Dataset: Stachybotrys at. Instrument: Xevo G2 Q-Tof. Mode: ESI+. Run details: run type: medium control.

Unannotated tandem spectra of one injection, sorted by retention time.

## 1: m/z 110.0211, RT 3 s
55.9345 35
56.9339 2
57.9349 7
70.9407 3
72.9368 20
77.9979 9
81.9369 10
82.9955 5
86.0061 7
87.0034 100
87.0700 3
88.0044 5
90.9477 23
94.0107 2
95.0111 6
96.0088 88
97.0099 16
97.9515 8
98.0106 4
99.0148 6
99.9478 69
100.9456 5
105.0137 4
106.0149 4
106.9636 3
110.0199 14

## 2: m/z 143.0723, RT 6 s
55.9342 61
56.9419 100
57.9326 11
57.9425 18
62.9823 7
72.9376 26
79.0525 7
83.9416 9
84.0439 21
84.9600 8
90.9464 24
97.0601 7
97.9680 85
100.9433 11
102.0135 7
106.9446 7
108.9575 32
113.9622 43
114.9659 8
118.9421 30
119.9520 8
122.0230 17
125.0230 7
126.0345 7
130.9372 8
131.9733 26
132.9753 17
136.9523 38

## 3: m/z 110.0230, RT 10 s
53.9397 4
55.9343 34
57.9344 10
59.9307 4
67.9347 4
72.9369 17
77.9985 9
81.9375 5
82.9966 3
86.0055 9
87.0038 100
88.0044 5
88.0233 2
88.9527 4
90.9478 32
94.0122 4
95.0112 9
96.0092 60
97.0081 8
97.9524 5
98.0068 3
99.0120 7
99.9479 67
100.9449 5
105.0155 7
106.0147 4
106.9628 3
110.0192 7

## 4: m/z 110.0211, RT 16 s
53.9394 3
55.9346 39
57.9338 12
72.9365 28
77.9984 11
81.9378 9
82.9952 5
86.0054 11
87.0040 93
88.0043 11
88.9528 5
90.9472 45
94.0106 4
95.0115 5
95.9543 5
96.0092 100
97.0103 12
97.9524 6
98.0071 7
99.0129 5
99.9478 77
100.9443 11
101.0206 3
105.0138 14
106.0127 5
106.9623 4
110.0203 16

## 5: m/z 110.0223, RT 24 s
55.9344 34
57.9354 5
59.9287 3
67.9346 3
72.9370 19
77.9979 5
81.9371 7
86.0057 7
87.0037 100
88.0023 3
90.9471 25
94.0105 3
95.0104 3
96.0090 79
97.0095 8
97.9530 6
99.0142 6
99.9474 60
100.9443 8
101.9472 3
105.0140 5
106.0155 8
108.0298 3
110.0189 7

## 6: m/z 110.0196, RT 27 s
53.9411 3
55.9340 27
57.9343 7
72.9367 23
77.9984 9
81.9370 11
82.9980 3
86.0059 10
87.0036 100
88.0052 3
90.9473 31
94.0122 3
95.0116 14
95.9885 4
96.0092 86
97.0079 8
97.9530 8
98.0067 4
99.0103 3
99.9479 66
100.9468 5
105.0163 9
106.0143 7
106.9649 5
110.0199 13

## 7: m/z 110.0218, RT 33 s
55.9341 30
57.9348 11
67.9356 3
72.9371 24
77.9996 9
78.9983 3
81.9372 12
82.9959 6
86.0062 11
87.0037 100
88.9530 4
89.0036 6
90.9478 36
95.0099 5
96.0092 63
97.0089 11
98.9411 3
99.0140 6
99.9478 62
100.9437 14
105.0135 7
107.0099 3
107.9501 3
110.0197 17

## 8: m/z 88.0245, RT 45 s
54.9363 5
55.9342 100
55.9674 6
56.9660 22
57.9320 5
71.9403 8
72.9359 20
74.9976 14
77.9986 8
81.9368 17
84.0012 6
85.0054 14
86.0026 5
88.0224 26

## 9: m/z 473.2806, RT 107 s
70.0650 2
86.0973 3
107.0486 7
120.0805 2
124.1117 2
136.0752 16
141.1382 2
169.1335 9
171.1133 4
197.1283 100
198.1310 11
204.1407 3
277.1544 38
278.1590 4

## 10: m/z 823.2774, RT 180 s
317.0581 4
333.0289 5
334.0289 3
335.0244 100
336.0268 17
337.0211 30
338.0246 5
376.0507 7
377.0539 2
378.0492 2
579.1450 38
580.1497 16
581.1432 11
582.1459 3

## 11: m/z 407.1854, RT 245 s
73.0293 5
86.0949 40
95.0480 5
103.0535 5
104.0548 6
119.0487 5
120.0795 100
121.0835 10
131.0455 5
132.0423 5
132.1024 26
133.1025 7
166.0857 11
167.0895 5
176.1060 7
214.1085 8
220.0986 5
223.1102 7
230.0789 20
231.0840 6
248.0939 12
261.1601 12
262.1420 7
266.1158 7
295.1681 6
307.1273 7
333.0925 5
356.0653 5

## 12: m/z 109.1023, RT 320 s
55.9345 34
72.9357 9
77.9985 5
81.9362 11
82.9959 6
86.0047 8
87.0033 100
88.0068 5
89.9377 5
90.0053 6
90.9475 45
92.0482 4
93.0605 4
93.9549 5
95.0111 13
96.0088 62
97.0095 14
98.0182 6
99.0126 8
99.9471 71
100.9431 12
104.9633 6

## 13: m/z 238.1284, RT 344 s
56.9675 5
61.0111 5
93.0704 8
95.0166 5
95.0862 6
100.0279 6
108.0878 5
111.0273 5
112.0240 5
121.0770 10
123.1166 6
131.0871 7
133.1000 11
138.0353 5
139.0381 5
144.0979 6
159.1127 5
163.0635 5
164.0538 5
177.0592 6
178.0708 5
192.1401 5
193.1524 5
204.0825 5
204.9913 5
220.1201 7
224.8793 5
238.1259 100

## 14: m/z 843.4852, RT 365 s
144.0417 3
308.1452 3
368.2215 2
384.2142 3
385.2209 3
386.2332 20
387.2409 3
412.2460 19
413.2517 7
441.2515 2
455.1884 3
456.2334 3
457.2398 3
458.2516 100
459.2569 29
460.2615 7
461.2525 2
542.3237 2
616.3022 2
618.3414 2
843.4777 8

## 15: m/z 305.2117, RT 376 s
60.0458 24
71.0846 21
76.0379 32
81.0739 16
85.0625 17
95.0858 23
107.0616 16
110.0915 16
120.0792 18
150.0541 14
168.0098 15
174.0350 24
175.0180 28
202.0753 15
205.0775 18
206.0832 16
213.0490 17
216.8813 15
231.0790 39
231.1050 15
232.0855 22
255.0534 22
259.1100 16
262.0598 16
274.1268 44
287.0882 15
288.0786 26
305.2080 100

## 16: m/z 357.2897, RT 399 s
70.0647 67
77.0061 31
95.0858 37
99.0812 33
112.0842 40
115.0853 69
123.0833 31
130.0964 49
134.9723 31
141.0702 36
158.0917 55
163.0762 36
172.1040 36
178.1255 36
183.0948 45
202.1066 36
205.0732 38
221.0801 31
238.2139 31
246.0834 31
247.0929 60
266.1703 40
298.2391 100
309.1351 35
322.1049 45
330.1537 38
339.2671 37
340.2615 72

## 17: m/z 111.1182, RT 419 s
55.0516 5
55.9350 25
56.9661 4
57.9349 6
68.9937 4
70.0725 4
72.9364 24
74.9991 4
81.9362 5
87.0035 100
88.0039 11
88.0222 9
90.9473 46
93.0683 4
94.0099 5
96.0089 81
97.9523 4
98.0089 4
99.0136 6
99.9471 66
100.9396 6
105.0115 7
106.0146 8
108.9588 30

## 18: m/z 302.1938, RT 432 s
55.0547 2
107.0872 3
115.0537 3
121.1028 2
128.0592 4
129.0701 2
131.9723 3
132.9579 2
133.0658 2
153.0542 2
154.0632 6
155.0599 8
157.0125 2
172.0728 2
198.0889 2
200.0858 2
217.0929 4
228.1134 2
230.0961 3
232.1115 46
233.1145 12
237.1056 2
255.1758 3
256.1677 4
276.8708 2
280.1632 2
286.1312 2
302.1896 100

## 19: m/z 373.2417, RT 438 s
80.0508 2
81.0712 3
95.0827 3
107.0594 2
135.1173 2
137.0580 2
145.0671 2
147.0514 2
163.0377 29
163.0939 2
164.0378 2
165.0541 100
166.0568 12
167.0648 4
171.1157 3
191.1808 4
193.0845 4
217.0916 2
266.0839 2
297.9961 2
334.2832 2
355.2305 5
371.2721 2

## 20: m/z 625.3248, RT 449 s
115.0743 7
125.0965 7
157.0860 6
171.1012 10
195.0517 7
219.1748 8
228.1320 8
229.0971 7
244.9964 6
251.1410 6
295.1734 6
301.0570 6
331.1982 7
340.1976 8
357.1531 9
370.2696 6
437.2080 9
454.6557 6
455.1570 6
469.2717 7
470.2463 10
506.1558 6
507.7560 6
540.1425 6
553.0546 6
579.7471 7
623.4307 15
625.3169 100

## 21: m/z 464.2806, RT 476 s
70.0653 20
72.0794 3
120.0793 5
122.0246 5
148.0775 5
150.0186 6
168.0755 13
169.0806 3
176.0712 3
183.1720 3
214.0816 4
218.0905 5
219.0747 4
236.1023 100
237.1055 16
282.1086 89
283.1126 14
284.1047 4
301.1790 4
367.1530 3
369.1718 3
376.7195 3
385.2923 9
386.2870 5
418.2667 25
446.2672 8
462.2856 3
464.2787 15

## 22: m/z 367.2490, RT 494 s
55.0547 5
57.0728 6
69.0687 5
71.0847 5
91.0569 8
97.1024 8
107.0518 9
109.1005 9
121.1021 6
123.1184 6
131.0877 6
136.0811 5
149.0950 11
171.0110 15
173.1339 7
207.1726 8
289.1478 8
291.1858 6
303.0352 5
303.2686 6
308.2245 7
327.1993 15
331.2617 12
345.2073 12
351.1880 9
360.8934 6
365.1384 11
367.2459 100

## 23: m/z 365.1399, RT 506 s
79.0223 16
85.1018 9
97.0984 8
105.0407 8
113.0959 7
132.1030 9
149.0222 9
155.1454 7
163.0737 7
182.8846 7
238.0845 8
243.1315 9
267.1104 7
275.1507 7
280.0995 9
289.1443 7
290.0707 7
307.2282 8
320.2433 9
326.1813 7
327.1956 21
328.2647 8
334.1271 7
345.2065 18
345.2392 8
349.2697 8
363.2409 8
365.1351 100

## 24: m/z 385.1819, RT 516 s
70.0684 5
79.0531 6
92.9781 5
95.0832 6
105.0686 6
112.1111 6
121.0996 10
132.0778 6
136.0982 5
143.0907 6
157.0626 5
160.0408 6
179.0883 5
184.0812 5
209.0763 5
221.1533 6
243.0896 5
277.2209 6
319.0480 6
327.0785 10
327.1587 9
328.1659 5
342.2233 8
351.2660 8
360.2229 8
367.1867 7
383.1788 7
385.1776 100

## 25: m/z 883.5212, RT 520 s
126.0274 1
249.1206 1
330.2119 1
385.1646 1
426.2083 1
444.1838 1
452.2824 1
501.2377 1
525.1899 1
525.3281 1
657.3079 1
675.3288 2
676.3401 2
819.5027 2
820.4993 2
837.5037 22
838.5099 15
839.5122 4
840.5236 1
847.4977 1
863.4927 1
865.4945 3
866.3954 1
866.5161 3
867.4921 2
881.4597 2
881.4958 2
883.5098 100

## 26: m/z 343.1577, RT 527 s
91.0528 5
105.0327 98
106.0384 4
163.0749 100
164.0784 12

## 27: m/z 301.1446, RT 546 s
56.0496 7
67.0545 8
69.0699 7
72.0818 18
84.0797 10
95.9729 8
99.1160 7
100.1130 12
102.0915 11
107.0906 7
108.0463 7
113.9614 7
127.9703 8
129.0731 7
131.0009 8
131.0843 8
133.1008 7
135.0769 7
136.1186 7
171.1086 7
189.1076 7
206.0152 7
215.1801 7
240.1900 7
240.2684 12
245.0759 13
248.9106 8
301.1404 100

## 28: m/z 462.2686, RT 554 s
133.1023 8
135.1138 5
151.0359 6
153.0030 5
154.9757 5
165.0529 5
165.9960 5
167.0197 5
172.0799 6
173.0797 6
180.0284 6
209.0853 5
217.0470 5
226.0842 14
244.9521 5
254.0796 30
255.0871 32
278.0603 5
289.2194 5
329.1936 6
332.1300 8
375.2213 5
396.1561 5
403.1287 5
413.7427 6
420.8519 6
425.2989 9
462.2648 100

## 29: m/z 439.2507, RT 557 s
82.9452 7
97.0260 4
115.9645 4
119.0862 4
121.0992 4
127.0800 4
193.1195 4
216.0612 6
221.0637 5
226.2137 4
234.9700 4
256.9227 6
272.0836 4
275.1949 7
276.2044 4
283.1766 6
293.7970 5
317.8423 4
337.1689 5
337.2037 6
346.1559 5
396.1088 4
397.6540 5
399.1969 8
417.1572 5
423.3013 6
437.2400 7
439.2451 100

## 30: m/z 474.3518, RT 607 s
59.0487 46
83.0836 4
87.0427 15
95.0851 4
99.0796 5
101.0982 4
108.0853 100
113.0612 5
115.0741 14
117.0905 22
118.0921 4
133.0839 4
137.1058 43
137.1327 4
146.1140 4
157.1214 8
166.1266 10
175.1324 24
233.1734 18
277.1383 6
291.2209 4
309.2244 5
367.2728 6
371.2451 5
379.2859 5
435.3297 4
441.3249 4
472.2799 5

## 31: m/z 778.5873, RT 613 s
125.0955 1
133.0987 1
135.0791 2
184.0755 1
191.1071 1
348.2849 1
386.2327 1
413.2422 1
419.3087 1
425.2965 1
427.2425 1
429.2544 1
441.2603 1
497.3264 1
507.3664 1
508.3677 1
596.5276 1
598.5195 1
599.5104 1
698.3679 1
732.4515 1
759.4676 1
761.4637 1
775.5760 1
776.4595 1
776.5093 1
776.5665 1
778.5795 100

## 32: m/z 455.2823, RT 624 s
87.0445 37
95.0853 37
97.0627 39
97.1002 49
109.0993 78
111.1150 44
121.0999 38
123.1175 34
133.0858 48
135.1155 75
139.1109 41
149.0959 66
151.1473 58
155.0858 37
175.0992 37
177.1287 51
183.1143 39
207.1134 36
241.1980 37
251.1800 37
291.2675 35
299.0633 44
315.1540 67
375.2993 34
393.3127 73
394.3227 64
418.3257 38
453.2817 100

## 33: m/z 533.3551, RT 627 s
105.0006 2
117.0912 2
250.0635 30
251.0646 5
291.1967 2
306.1246 56
307.1280 9
308.1333 2
362.1870 42
363.1922 7
418.2505 16
419.2512 6
474.3122 100
475.3142 28
476.3124 4
496.2923 5
531.3866 12

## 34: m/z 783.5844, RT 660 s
301.1407 4
393.2975 100
394.3005 24
395.3033 3
413.2657 46
414.2691 14
454.2915 2

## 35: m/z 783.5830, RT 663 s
301.1409 4
393.2968 100
394.2998 26
395.3027 3
413.2654 48
414.2689 12
454.2929 3

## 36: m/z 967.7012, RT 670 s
225.1290 2
255.0002 2
288.1593 2
295.6852 2
299.0683 2
300.2839 3
372.2856 2
413.2672 6
451.3383 2
524.3327 2
537.3688 4
562.3389 2
563.3846 2
565.3611 3
565.5194 2
579.3869 4
599.4942 3
601.3516 2
734.9813 2
835.4575 2
876.6071 2
906.1335 2
942.7965 2
964.5802 4
964.6274 2
964.6727 3
965.5870 3
967.6902 100

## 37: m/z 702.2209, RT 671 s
73.0461 19
91.0566 13
167.0542 16
223.0629 63
224.0638 12
225.0433 12
281.0534 15
282.2766 13
285.0099 23
297.0805 28
299.0612 41
300.0631 14
355.0714 56
356.0731 14
357.0656 11
359.0289 24
371.1013 100
372.0993 20
373.0988 34
429.0871 26
430.0903 13
445.1195 42
446.1203 22
447.1224 14
601.5167 13
616.5021 10
699.5859 10
700.6452 28

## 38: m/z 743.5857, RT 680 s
325.2704 100
326.2746 26
441.2984 15
442.3030 5

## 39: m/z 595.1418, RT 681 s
91.0576 12
107.0906 4
109.1005 4
133.0841 4
167.0576 4
207.0320 5
223.0630 31
224.0640 6
225.0418 38
226.0432 4
281.0512 17
282.0497 8
283.0325 6
283.0490 5
285.0091 13
297.0826 60
298.0834 8
299.0613 100
300.0616 22
301.0590 16
302.0615 4
313.2722 8
355.0685 38
356.0706 10
357.0680 9
372.1012 5
429.0876 5
593.3841 6

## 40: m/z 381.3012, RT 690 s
55.0548 41
69.0700 76
70.0739 38
71.0847 38
84.0437 40
86.0978 35
107.0899 100
109.1019 36
123.1201 39
126.1339 35
130.0691 42
131.0859 34
132.0617 42
133.0943 41
134.0926 39
141.1255 42
155.1393 41
161.0918 40
183.1134 42
243.1735 45
251.0459 38
256.3115 34
284.2168 51
341.3645 58
345.3599 34
363.3261 73
365.3498 40
379.3094 69

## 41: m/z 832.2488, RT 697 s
73.0465 12
149.0449 13
167.0545 12
221.0835 14
225.0431 17
239.0953 31
281.0502 10
285.0103 14
299.0608 29
300.0641 8
313.2736 7
339.2898 10
341.0135 8
355.0694 64
356.0703 16
357.0687 10
359.0289 15
373.0802 6
415.0347 8
429.0878 8
491.3722 18
492.3770 9
493.3883 16
494.3867 7
503.1034 9
601.5163 11
830.5428 7
832.2402 100

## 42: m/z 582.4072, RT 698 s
59.0489 4
83.0834 2
95.0845 3
109.0992 2
115.1115 2
117.0915 2
173.1528 3
214.1537 2
215.1555 3
231.1893 2
232.1267 1
262.2505 1
280.2628 1
326.3355 1
371.2295 1
405.7606 2
442.2705 1
537.4386 1
562.5240 2
563.3812 1
563.4328 1
563.4655 1
567.4402 2
580.3447 2
580.4279 2
580.4645 2
580.4956 2
582.4025 100

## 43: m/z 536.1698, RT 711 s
73.0475 8
91.0562 6
147.0649 8
149.0441 31
167.0547 31
168.0517 5
225.0441 12
239.0940 7
281.0513 33
282.0528 9
283.0311 6
299.0620 100
300.0625 25
301.0596 9
326.9667 5
344.9751 10
359.0283 12
415.0363 21
416.0366 12
417.0335 5
503.1068 57
504.1037 25
505.1009 11
519.1400 21
520.1373 6
521.1368 7
534.4219 6
536.1623 10

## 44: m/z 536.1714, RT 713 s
73.0460 9
91.0565 12
147.0660 7
149.0440 24
167.0549 32
168.0584 5
221.0841 6
223.0640 7
225.0420 10
239.0945 12
281.0506 29
282.0524 6
283.0327 10
283.2623 8
299.0618 100
300.0627 25
301.0615 14
344.9764 11
359.0270 9
415.0359 17
416.0360 7
503.1060 49
504.1053 14
505.1054 11
519.1381 18
520.1412 6
521.1329 8
536.1649 14

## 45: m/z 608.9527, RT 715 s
59.0485 58
100.0745 10
115.1117 27
117.0895 31
129.9878 10
173.1527 56
175.1329 14
185.1354 34
214.1557 96
231.1963 13
243.1756 37
272.1947 22
272.6963 13
301.2166 18
301.7244 10
330.2361 12
469.3304 10
487.3298 10
600.9299 14
601.4344 11
601.9422 10
606.4405 10
607.4076 27
607.4515 32
608.9437 100

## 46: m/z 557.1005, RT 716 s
129.9866 12
176.0678 2
197.1249 2
207.1368 2
257.1692 2
276.9944 3
313.2715 4
314.1833 2
314.2647 2
315.1549 3
327.2458 2
328.1889 3
341.3055 3
373.1018 3
381.2894 2
443.3166 3
471.3386 3
472.3367 6
473.3522 2
518.3186 3
538.4590 2
540.4026 4
554.4443 4
554.8766 4
555.3776 6
555.4223 6
555.4785 4
557.0930 100

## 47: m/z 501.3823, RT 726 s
82.0507 1
121.1013 1
209.1561 1
236.1488 3
237.1528 1
439.3181 2
440.3176 1
443.3076 1
471.3471 4
472.3392 1
499.3810 6
499.4547 1
501.3750 100

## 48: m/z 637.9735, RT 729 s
59.0492 84
60.0541 30
81.0298 31
115.1111 85
117.0887 42
129.9849 49
173.1526 91
185.1328 43
214.1543 94
226.1171 31
243.1730 75
272.1996 42
283.2643 38
284.2688 29
296.1986 30
301.2234 40
324.2364 25
330.2352 55
330.7423 35
359.2572 31
579.8611 34
629.4678 30
629.9563 26
635.4536 57
636.4442 100

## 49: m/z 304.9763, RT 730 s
62.9809 5
85.9992 7
91.0532 19
92.0562 7
109.1021 4
113.0601 4
120.0789 5
121.0279 4
125.1189 5
129.9873 100
130.9908 10
134.0992 2
149.0279 4
149.1132 4
151.9707 3
176.0650 2
212.2393 5
213.2383 5
218.0750 2
219.0675 4
234.0945 5
236.9928 3
266.1306 3
287.2007 4
303.1374 4
303.1891 3

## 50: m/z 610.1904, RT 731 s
73.0466 23
91.0573 15
147.0639 8
149.0446 21
167.0552 21
221.0841 18
239.0953 38
240.0968 9
241.0943 6
266.9992 16
281.0503 12
285.0103 32
286.0097 10
287.0086 5
299.0620 40
300.0622 11
344.9764 7
355.0699 100
356.0706 38
357.0669 17
358.0684 5
371.1015 7
373.0820 6
400.9847 7
418.9922 11
489.0531 6
577.1277 8
610.1829 98

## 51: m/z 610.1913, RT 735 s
73.0465 20
91.0571 16
147.0652 10
149.0441 15
167.0552 19
221.0847 17
225.0425 5
239.0948 40
240.0953 8
266.9992 11
267.9999 5
281.0508 16
285.0096 32
286.0095 7
299.0621 37
300.0617 10
301.0599 6
355.0703 100
356.0705 31
357.0676 18
371.1018 7
373.0836 6
400.9842 8
415.0337 7
418.9942 9
419.9958 5
577.1262 10
610.1846 92

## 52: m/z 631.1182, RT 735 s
57.0700 1
59.0475 2
81.0314 1
115.1129 2
129.9875 3
153.1304 1
214.1536 2
231.1943 2
255.2260 1
262.8394 1
310.2165 1
371.0961 1
404.1214 2
458.3240 1
516.2441 1
521.3560 1
523.3947 2
525.3795 1
548.0652 1
614.3832 1
628.3700 3
628.4934 2
628.7559 1
629.3792 2
629.4308 5
629.4793 3
629.5450 2
631.1118 100

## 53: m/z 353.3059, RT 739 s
80.9459 5
83.0851 6
90.9752 4
91.0508 5
147.9959 6
161.0158 5
201.1533 3
208.1086 6
219.0599 7
240.1469 3
245.0983 5
275.0451 4
280.1790 3
284.9323 6
287.1173 5
309.1476 3
315.1583 4
319.3035 3
322.3045 4
351.3361 14
353.3029 100
